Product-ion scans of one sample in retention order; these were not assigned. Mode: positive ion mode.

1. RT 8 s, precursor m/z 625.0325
strong (>30%): 622.0289 623.0309
medium (5-30%): 477.9888 540.0057
weak (<5%): 393.9714 455.9885 475.9929 541.0084 558.0199

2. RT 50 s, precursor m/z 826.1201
strong (>30%): 622.0287
medium (5-30%): 188.0702 205.0963 623.0320
weak (<5%): 189.0731

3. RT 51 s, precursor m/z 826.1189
strong (>30%): 622.0283
medium (5-30%): 188.0699 205.0964 623.0312
weak (<5%): 189.0732

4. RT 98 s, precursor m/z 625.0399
strong (>30%): 622.0287 623.0318
medium (5-30%): 477.9894 540.0070
weak (<5%): 393.9696 475.9927 541.0073 558.0181

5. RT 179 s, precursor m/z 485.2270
strong (>30%): 180.1019 423.2265 424.2303
medium (5-30%): 294.1506 295.1562 316.1737 317.1867 350.1977 363.2041 408.2039

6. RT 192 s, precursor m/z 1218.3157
strong (>30%): 408.0536 1038.2529 1218.3087
medium (5-30%): 390.0394 409.0569 552.0977 714.1468 715.1513 876.1999 877.2053

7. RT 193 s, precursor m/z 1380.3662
strong (>30%): 408.0538 552.0972 714.1476 876.1989 877.2061 1038.2546 1380.3694
medium (5-30%): 390.0415 409.0521 1200.3018

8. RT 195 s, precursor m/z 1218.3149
strong (>30%): 408.0522 552.0988 714.1461 876.2020 877.2020 1038.2529 1218.3192
medium (5-30%): 409.0564 715.1559 1039.2504

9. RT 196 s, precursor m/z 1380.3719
strong (>30%): 714.1487 715.1514 876.2001 877.2041 1380.3645
medium (5-30%): 390.0424 534.0851 552.0982 1038.2563 1039.2570

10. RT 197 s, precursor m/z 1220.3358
strong (>30%): 408.0527 552.0938 714.1435 876.2028 877.2031 1038.2556 1220.3290
medium (5-30%): 390.0437 715.1506 1218.3116

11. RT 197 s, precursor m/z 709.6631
strong (>30%): 390.0433
medium (5-30%): 374.0595 391.0460 392.0445 585.1347
weak (<5%): 423.0788 441.0928 525.1083 528.0927 622.0334

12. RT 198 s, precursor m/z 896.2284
strong (>30%): 408.0527 734.1738 896.2251
medium (5-30%): 348.0864 390.0424 409.0558 410.0558 552.0943 553.1031 735.1762

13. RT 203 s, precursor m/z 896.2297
strong (>30%): 408.0536 552.0945 734.1752 896.2269
medium (5-30%): 348.0871 374.0656 390.0437 409.0586 410.0587 735.1746

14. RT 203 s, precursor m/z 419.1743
strong (>30%): 250.0169 289.0641
medium (5-30%): 121.0273 232.0026 251.0229 261.0309 290.0651 291.0594 419.1769
weak (<5%): 169.0407

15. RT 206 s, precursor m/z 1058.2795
strong (>30%): 714.1467 715.1517
medium (5-30%): 408.0487 552.1024 553.1002 876.2001 877.2097 896.2356 897.2372 1056.2555

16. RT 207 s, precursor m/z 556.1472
strong (>30%): 348.0879 374.0633 392.0763 393.0782 556.1461
medium (5-30%): 136.0746 349.0850 375.0661 391.0440 554.3851

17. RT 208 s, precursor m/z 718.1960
strong (>30%): 556.1453
medium (5-30%): 374.0638 390.0407 392.0769 557.1522 718.1974
weak (<5%): 391.0476 393.0861 536.1158 558.1620

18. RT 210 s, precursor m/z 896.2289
strong (>30%): 390.0421 534.0838 552.0955 714.1467 715.1539 896.2275
medium (5-30%): 391.0448 408.0539 553.0999 716.1562

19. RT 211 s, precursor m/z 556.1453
strong (>30%): 348.0858 392.0770 556.1411
medium (5-30%): 173.1264 180.1025 349.0862 374.0628 393.0800 394.0784
weak (<5%): 287.1317

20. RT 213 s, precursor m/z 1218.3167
strong (>30%): 552.0943 714.1478 715.1470 876.2087 877.2083 1218.3185
medium (5-30%): 390.0382 716.1534 1038.2642 1200.2976

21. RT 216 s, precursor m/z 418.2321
strong (>30%): 193.0962 249.1595 294.1570
medium (5-30%): 180.1010 205.1007 247.1466 293.1486 295.1589 319.1655 418.2327

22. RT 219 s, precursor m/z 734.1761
strong (>30%): 390.0432 391.0445 408.0509 734.1669
medium (5-30%): 348.0870 374.0649 409.0663 534.0911 535.0862 552.0959

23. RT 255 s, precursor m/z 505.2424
strong (>30%): 307.1432
medium (5-30%): 154.0672 169.0773 171.0917 308.1480 309.1558
weak (<5%): 203.0782 303.1669 319.1386 505.2488

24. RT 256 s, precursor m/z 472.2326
strong (>30%): 183.1023
medium (5-30%): 182.0946 184.1047
weak (<5%): 133.0972 148.0824 159.1152 166.9625 285.1789 303.3064 455.7233

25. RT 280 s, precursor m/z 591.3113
strong (>30%): 299.1382 466.2312
medium (5-30%): 445.2331 463.2285 467.2342 481.2452 499.2550 517.2271 542.6307 591.3108

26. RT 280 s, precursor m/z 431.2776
strong (>30%): 429.2559 431.2745
medium (5-30%): 144.0408 175.1477 202.1160 245.1499 314.1457 357.2758 416.1956 429.2987

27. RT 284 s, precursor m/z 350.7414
strong (>30%): 348.0863
medium (5-30%): 234.1905 263.0611 274.0687 275.0675 287.0682 289.0673 328.0826 330.0774 349.0837

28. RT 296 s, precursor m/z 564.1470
strong (>30%): 564.1473
medium (5-30%): 110.0714 364.0606 413.3009 446.1132 505.1271 506.1393 562.1484 562.3750
weak (<5%): 172.1243

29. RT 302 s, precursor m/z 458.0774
strong (>30%): 364.0586 390.0420
medium (5-30%): 105.0677 173.0964 287.0713 332.0662 365.0587 377.0938 391.0442 392.0416

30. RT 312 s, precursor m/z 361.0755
strong (>30%): 348.0857
medium (5-30%): 302.0798 304.0948 349.0898 361.0720
weak (<5%): 328.0589 330.0737

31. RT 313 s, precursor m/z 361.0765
strong (>30%): 348.0869
medium (5-30%): 304.0946 328.0596 349.0911 361.0757
weak (<5%): 286.0884 288.0632 348.1455 350.0883 359.2083

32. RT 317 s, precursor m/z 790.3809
strong (>30%): 105.0695 121.0637 267.1227 387.1778 409.1613
medium (5-30%): 106.0712 129.0525 129.1017 147.0663 388.1821

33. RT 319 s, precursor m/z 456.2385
strong (>30%): 183.1019
medium (5-30%): 182.0952 184.1044

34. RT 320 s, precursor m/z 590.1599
strong (>30%): 531.1466 590.1619
medium (5-30%): 140.0656 153.0900 180.1010 185.1246 301.1603 532.1486 588.1672
weak (<5%): 295.1853

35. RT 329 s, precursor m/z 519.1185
strong (>30%): 374.0649 519.1180
medium (5-30%): 144.0433 348.0856 375.0691
weak (<5%): 347.0785 349.0885

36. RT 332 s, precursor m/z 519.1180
strong (>30%): 374.0662 519.1200
medium (5-30%): 144.0394 145.1008 177.0526 347.0753 348.0858 375.0723 413.2302 517.3611

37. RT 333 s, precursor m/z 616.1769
strong (>30%): 557.1629 616.1760
medium (5-30%): 558.1655 614.1827
weak (<5%): 498.1511 555.1671 559.1662

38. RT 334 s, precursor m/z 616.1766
strong (>30%): 557.1627 616.1760
medium (5-30%): 558.1653 614.1813
weak (<5%): 498.1479 555.1661 559.1670

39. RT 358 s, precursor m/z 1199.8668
strong (>30%): 415.2810
medium (5-30%): 413.2656 416.2845 433.2916 434.2961 807.5732 808.5786
weak (<5%): 417.2889

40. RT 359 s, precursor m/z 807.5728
strong (>30%): 413.2650 414.2655 415.2827
medium (5-30%): 129.1022 416.2848 417.2947 433.3036
weak (<5%): 136.0759 434.2938 436.0051

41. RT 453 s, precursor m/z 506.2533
strong (>30%): 105.0701 249.1137
medium (5-30%): 99.0453 106.0732 111.0435 119.0482 119.0843 121.0627 143.0864
weak (<5%): 93.0733

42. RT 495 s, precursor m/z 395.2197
strong (>30%): 170.9937 174.9898 176.9853 177.0055 189.0049
medium (5-30%): 116.9821 167.0365 173.0090 185.0101 203.0221

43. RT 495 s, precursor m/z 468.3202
strong (>30%): 468.3203
medium (5-30%): 172.0488 213.0886 319.2603 320.2604
weak (<5%): 151.0750 173.0565 187.0390 214.0961 231.1037

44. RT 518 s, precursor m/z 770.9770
strong (>30%): 138.0565 144.0644 186.0768 204.0853 264.2686 265.2711 630.6183
medium (5-30%): 126.0546 282.2779 631.6228

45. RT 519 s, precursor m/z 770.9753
strong (>30%): 186.0756 204.0861 264.2689
medium (5-30%): 126.0528 138.0546 144.0640 265.2699 282.2779 612.6005 630.6161

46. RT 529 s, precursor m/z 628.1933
strong (>30%): 223.0618 225.0422 285.0099 299.0601 355.0694 359.0283
medium (5-30%): 281.0549 356.0710 357.0710 371.1017

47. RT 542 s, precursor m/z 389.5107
strong (>30%): 149.0227
medium (5-30%): 121.0294 133.9751 167.0329 170.0300 183.0063 207.0148 251.9050 253.1054 387.2366

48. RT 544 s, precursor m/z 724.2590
strong (>30%): 683.2309 684.2380 685.2325
medium (5-30%): 101.0710 667.1995 686.2357
weak (<5%): 668.2058 669.1987

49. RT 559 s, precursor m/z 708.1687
strong (>30%): 184.0728 708.1703
medium (5-30%): 125.0005 355.0700 357.0703 359.0264
weak (<5%): 185.0733 287.0057 299.0637 300.0591

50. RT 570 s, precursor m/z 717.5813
strong (>30%): 184.0732 264.2687
medium (5-30%): 185.0785 252.2683 265.2733 282.2794 506.4929 518.4921 519.4925 536.5005

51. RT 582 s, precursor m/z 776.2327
strong (>30%): 223.0630 285.0094 299.0607 355.0695 356.0707 359.0282 371.1029
medium (5-30%): 225.0439 300.0627 429.0902

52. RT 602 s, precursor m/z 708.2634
strong (>30%): 667.2379 668.2421 669.2344
medium (5-30%): 651.1958 670.2302 671.2106 685.2499 708.2616
weak (<5%): 333.0435 653.2075

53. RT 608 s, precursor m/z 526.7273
strong (>30%): 264.2686
medium (5-30%): 82.0685 190.8990 252.2666 265.2721 282.2762 283.2844 524.6086
weak (<5%): 176.0683 510.4259

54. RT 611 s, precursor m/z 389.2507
strong (>30%): 389.2496
medium (5-30%): 132.9866 184.8867 186.8808 223.0607 273.1376 387.2371 387.2698 387.3685

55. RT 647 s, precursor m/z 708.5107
strong (>30%): 495.2655 551.3256 552.3379 607.3926 663.4523
medium (5-30%): 299.0001 439.2062 496.2748 608.3900 664.4575

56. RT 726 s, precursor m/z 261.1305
strong (>30%): 261.1310
medium (5-30%): 153.0812 161.1100 162.1342 172.1118 191.0892 201.1146 217.1503 218.1293 230.1503

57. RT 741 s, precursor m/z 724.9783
strong (>30%): 701.9585 703.9592
medium (5-30%): 582.0161 681.9572 683.9472 685.9547 702.9669 704.9553 711.9540 713.9620

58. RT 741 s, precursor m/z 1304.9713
strong (>30%): 701.9609 703.9572
medium (5-30%): 683.9467 702.9610 711.9561 1304.9727
weak (<5%): 685.9695 704.9637 712.9523

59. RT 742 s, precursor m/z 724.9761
strong (>30%): 701.9605 703.9584
medium (5-30%): 582.0163 602.0192 681.9561 683.9514 685.9457 702.9575 704.9612 711.9574

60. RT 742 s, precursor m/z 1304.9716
strong (>30%): 701.9612 703.9581
medium (5-30%): 683.9509 685.9677 702.9595 711.9625 1304.9722
weak (<5%): 681.9542 704.9621

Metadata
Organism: Mus musculus
Instrument: impact
Study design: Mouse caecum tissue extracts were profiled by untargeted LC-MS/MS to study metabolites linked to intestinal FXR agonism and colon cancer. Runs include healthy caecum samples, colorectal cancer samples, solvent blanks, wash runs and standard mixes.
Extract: methanol-water (1:1)
Material: caecum tissue
Health: healthy
Method: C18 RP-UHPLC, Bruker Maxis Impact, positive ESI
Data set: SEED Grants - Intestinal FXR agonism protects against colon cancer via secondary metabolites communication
